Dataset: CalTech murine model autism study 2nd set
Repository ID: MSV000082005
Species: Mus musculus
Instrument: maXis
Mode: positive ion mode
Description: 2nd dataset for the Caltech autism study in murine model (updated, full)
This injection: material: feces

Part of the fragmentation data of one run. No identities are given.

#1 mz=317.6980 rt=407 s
strong (>30%): 238.149 247.154 306.193 306.695
medium (5-30%): 95.087 97.995 107.088 133.100 139.015 149.095 159.039 159.119 161.132 172.086 182.069 192.101 194.081 195.106 198.095 199.130 203.146 205.129 215.135 220.147 237.813 256.162 265.130 268.194 283.125 294.683 297.214 306.902 307.191 315.184 315.696 316.165

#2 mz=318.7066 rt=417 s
strong (>30%): 307.198
medium (5-30%): 97.991 230.149 239.153 248.164 257.168 275.174 295.689 296.193 304.698 307.700 308.203 316.202 316.697 317.205 318.703
weak (<5%): 107.085 119.088 123.117 135.117 159.116 161.051 161.136 166.092 199.144 201.163 215.171 217.121 238.143 251.130 266.169 279.122 287.185 305.189 305.695 315.149

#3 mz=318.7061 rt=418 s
strong (>30%): 307.199 307.699 316.202
medium (5-30%): 97.992 107.085 159.118 201.163 239.157 248.149 248.172 257.163 266.176 275.172 286.687 308.202 318.708
weak (<5%): 93.067 116.002 123.115 139.021 143.037 165.193 173.135 179.055 189.164 223.134 230.144 238.142 264.171 271.241 280.143 298.198 304.695 309.195 311.145 316.706

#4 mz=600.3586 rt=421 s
strong (>30%): 577.343 578.343 595.355
medium (5-30%): 127.037 145.049 439.360 457.362 559.340 577.286 579.315 596.357 597.351 600.361
weak (<5%): 111.044 119.079 123.059 137.059 161.131 189.165 230.008 307.018 344.269 364.697 368.270 375.138 410.240 412.212 529.308 541.320 563.288 567.279 568.717 581.341 582.332 597.314 598.365

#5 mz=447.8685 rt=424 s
strong (>30%): 411.849 412.351 420.851 429.861 430.364
medium (5-30%): 83.086 95.087 109.104 147.120 186.105 205.158 336.784 363.799 364.302 412.844 420.787 421.361 421.841 445.320 446.308
weak (<5%): 135.117 201.057 211.156 219.212 289.236 315.760 345.785 357.283 371.319 397.327 411.300 422.358 428.006 430.869 438.816 445.291

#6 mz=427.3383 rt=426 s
strong (>30%): 382.316 391.321 391.816
medium (5-30%): 75.041 131.081 139.119 155.008 167.051 174.079 183.121 198.966 208.190 213.164 225.161 246.997 251.211 261.221 264.113 274.221 315.266 319.275 323.733 334.287 340.771 355.064 382.811 392.326 400.278 400.316 400.792 400.822 405.872 410.373 425.187 425.352 425.739

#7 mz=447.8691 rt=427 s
strong (>30%): 411.849 412.346 420.856 430.367
medium (5-30%): 81.072 95.084 109.099 119.084 135.114 147.118 162.018 176.147 198.049 225.155 227.140 239.177 273.253 316.764 329.764 351.899 356.787 396.323 397.268 412.299 412.855 413.364 414.336 420.796 421.319 421.352 427.366 429.342 429.866 430.223 445.260 445.310

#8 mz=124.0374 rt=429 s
strong (>30%): 124.040
medium (5-30%): 80.049 119.006

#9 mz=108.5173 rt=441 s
strong (>30%): 98.511
medium (5-30%): 77.999 87.004 87.194 97.516 106.779
weak (<5%): 87.252

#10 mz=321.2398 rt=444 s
strong (>30%): 321.242
medium (5-30%): 93.063 131.087 149.132 154.943 182.075 212.055 227.133 241.132 242.233 247.094 257.198 265.032 276.266 282.303 286.159 302.168 319.132
weak (<5%): 123.115 158.918 164.077 166.025 196.038 207.130 273.896 278.201 283.201 297.195 304.227 307.991 308.091 309.804 319.224 319.257

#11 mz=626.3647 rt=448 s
strong (>30%): 286.066 292.298 626.364
medium (5-30%): 198.102 207.003 243.024 254.061 287.066 288.074 299.253 311.315 390.281 534.312 605.342 623.030 624.306
weak (<5%): 86.058 165.056 268.016 282.251 286.019 293.297 294.302 333.246 340.270 503.081 516.305 520.314 532.749 535.329 542.720 552.281 553.285 591.387 600.306 609.766

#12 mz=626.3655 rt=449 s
strong (>30%): 286.066 292.298 626.362
medium (5-30%): 86.060 207.007 243.026 287.075 293.302 297.041 310.309 534.323 535.331 608.362 623.026 624.032
weak (<5%): 127.041 130.977 145.048 179.181 189.157 206.972 208.042 225.018 253.972 268.052 275.165 305.277 339.285 345.657 439.248 465.795 516.316 535.263 550.724 583.178 586.812

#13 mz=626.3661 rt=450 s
strong (>30%): 286.067 292.301 626.363
medium (5-30%): 104.103 109.026 207.007 243.025 268.059 287.073 310.312 390.274 534.243 534.331 608.354 623.040
weak (<5%): 124.999 171.122 184.040 229.046 269.992 292.119 293.315 299.265 318.890 335.222 425.693 461.375 512.766 535.319 536.325 542.267 545.331 551.254 622.789 623.411 624.035

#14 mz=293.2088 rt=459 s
strong (>30%): 293.207
medium (5-30%): 113.036 119.086 130.076 136.993 147.979 155.987 158.991 167.022 195.138 205.987 230.997 239.146 244.948 246.091 247.132 251.218 257.143 266.139 291.131
weak (<5%): 190.962 191.013 249.220 270.036 277.217

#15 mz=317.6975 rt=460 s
strong (>30%): 306.190
medium (5-30%): 107.083 144.093 158.913 163.150 167.014 172.952 173.024 187.980 205.114 207.039 219.135 238.145 243.148 243.226 248.155 265.142 285.138 285.684 293.150 295.188 296.184 297.085 299.260 303.688 305.146 305.676 306.689 307.194 308.191 309.133 309.215 312.697 315.183 315.206 315.691

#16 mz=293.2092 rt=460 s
strong (>30%): 293.211
medium (5-30%): 133.101 151.093 175.103 205.012 219.061 237.022 257.840 275.248 277.205 278.254

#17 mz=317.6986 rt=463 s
strong (>30%): 294.685 306.194 306.691 315.194
medium (5-30%): 106.074 149.008 150.066 155.036 161.036 185.054 195.105 207.186 210.104 217.137 228.138 229.140 232.145 247.151 265.165 273.117 275.129 277.173 279.146 282.135 291.124 292.138 295.680 295.746 303.686 304.188 306.164 307.192 309.141 311.164 315.699 315.985

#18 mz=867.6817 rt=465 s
strong (>30%): 777.631 867.683
medium (5-30%): 131.095 146.057 201.165 319.239 337.246 339.242 340.116 379.230 399.290 408.177 439.363 440.347 441.384 442.388 491.273 667.548 677.575 778.626 795.640 796.637 813.654 814.655 831.571 831.657 832.666 833.655 849.677 850.679 851.676 865.660
weak (<5%): 395.276 433.297 815.651 833.522

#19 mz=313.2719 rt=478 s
strong (>30%): 119.085 313.271
medium (5-30%): 95.083 96.086 99.081 107.084 110.105 131.000 135.117 141.089 147.116 149.135 154.121 158.058 167.112 167.146 169.191 178.170 190.064 201.028 225.226 226.071 231.207 257.237 259.192 260.170 261.221 263.129 268.099 270.149 278.161 278.306 279.238 284.064 299.705 311.259

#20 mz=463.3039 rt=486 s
strong (>30%): 463.301
weak (<5%): 117.068 123.118 136.077 137.059 137.129 149.111 153.103 156.080 164.073 169.986 179.068 180.078 190.964 191.105 245.233 255.101 263.225 283.210 304.076 321.191 333.149 363.161 367.425 369.173 370.053 378.198 389.237 391.121 398.768 405.217 409.843 416.215 427.320 430.219 444.386

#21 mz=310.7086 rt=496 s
strong (>30%): 240.163 299.200 299.703
medium (5-30%): 97.991 109.099 116.001 161.132 189.161 231.158 249.167 258.173 287.694 290.196 292.264 293.268 296.701 300.207 308.206 310.711
weak (<5%): 83.090 95.085 107.085 121.101 135.115 163.145 173.130 203.173 219.147 229.199 233.137 267.178 299.139 300.011 308.167 308.710 309.144

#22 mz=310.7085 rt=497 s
strong (>30%): 240.163 249.169 299.201 299.701
medium (5-30%): 93.068 97.991 109.100 135.117 222.153 231.158 258.170 287.693 292.262 296.696 300.200 308.207 308.706
weak (<5%): 79.056 81.071 89.931 121.103 133.099 149.133 159.113 161.131 173.105 214.143 229.186 240.018 242.159 250.175 279.193 297.195 297.265 297.703 300.150

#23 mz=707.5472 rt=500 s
strong (>30%): 707.548
medium (5-30%): 157.097 175.154 181.085 184.070 221.189 240.164 247.197 250.172 250.958 273.011 353.285 423.357 441.377 453.230 479.251 481.830 482.327 482.355 483.302 483.361 487.362 487.870 497.317 503.343 504.348 515.334 533.292 533.350 534.346 551.367 552.370 561.356 622.258 645.921 705.722

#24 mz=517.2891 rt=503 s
strong (>30%): 517.285
medium (5-30%): 120.064 120.969 135.113 137.069 176.991 177.056 179.141 190.965 191.138 203.183 210.042 215.178 240.167 251.026 274.138 303.674 324.336 348.151 364.939 372.682 423.369 426.257 441.375 474.693 476.215 478.208 483.817 494.176 500.341 514.418 514.910 515.255 515.303 515.382 515.413

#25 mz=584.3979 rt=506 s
strong (>30%): 566.388 567.387
medium (5-30%): 83.085 89.043 125.061 137.060 137.097 140.073 151.079 160.132 167.092 179.074 186.129 189.098 203.137 235.030 252.072 279.262 288.093 315.158 317.252 364.135 427.350 433.350 445.358 446.364 459.320 461.344 479.351 527.302 543.319 565.375 568.406 581.434 582.323 584.397

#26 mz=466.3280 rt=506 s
strong (>30%): 294.314 466.322
medium (5-30%): 107.083 121.098 137.057 149.135 157.103 167.071 194.871 196.981 198.060 199.104 238.033 246.184 252.932 290.943 295.020 295.319 312.325 314.060 324.772 364.334 387.741 392.285 413.303 417.257 428.271 428.345 441.236 448.219 448.320 452.408 463.276 464.280 464.387 464.438

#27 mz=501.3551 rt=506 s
strong (>30%): 501.353
medium (5-30%): 200.130 213.107 287.135 313.274 463.315 471.258 477.193 485.321 498.326 498.423 499.336
weak (<5%): 109.096 125.060 126.135 130.049 155.012 159.065 184.066 198.953 202.125 206.997 229.164 231.175 258.913 265.257 326.079 361.318 378.221 380.259 431.318 439.228 439.291 439.320 445.382 463.184

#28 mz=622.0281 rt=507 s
strong (>30%): 622.030
medium (5-30%): 134.059 152.070 155.007 179.120 184.136 195.933 225.020 228.932 231.044 260.212 269.940 271.327 287.143 312.118 313.008 321.244 322.242 326.236 352.163 356.959 393.276 397.136 397.298 405.073 421.658 440.201 475.976 477.988 508.180 558.018 562.113 610.443 617.792 619.432 620.412

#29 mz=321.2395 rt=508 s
strong (>30%): 321.243
medium (5-30%): 137.000 147.117 150.128 164.150 218.190 227.156 268.129 270.140 271.912 272.086 282.139 288.152 296.697 303.196
weak (<5%): 126.004 151.077 173.127 174.047 179.146 194.010 201.161 213.000 214.169 222.980 236.065 250.881 251.144 254.240 264.094 264.155 266.887 281.176 305.161 307.089 319.289

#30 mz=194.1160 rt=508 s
strong (>30%): 135.044 194.117
medium (5-30%): 128.990 131.003 135.114 167.067 177.070
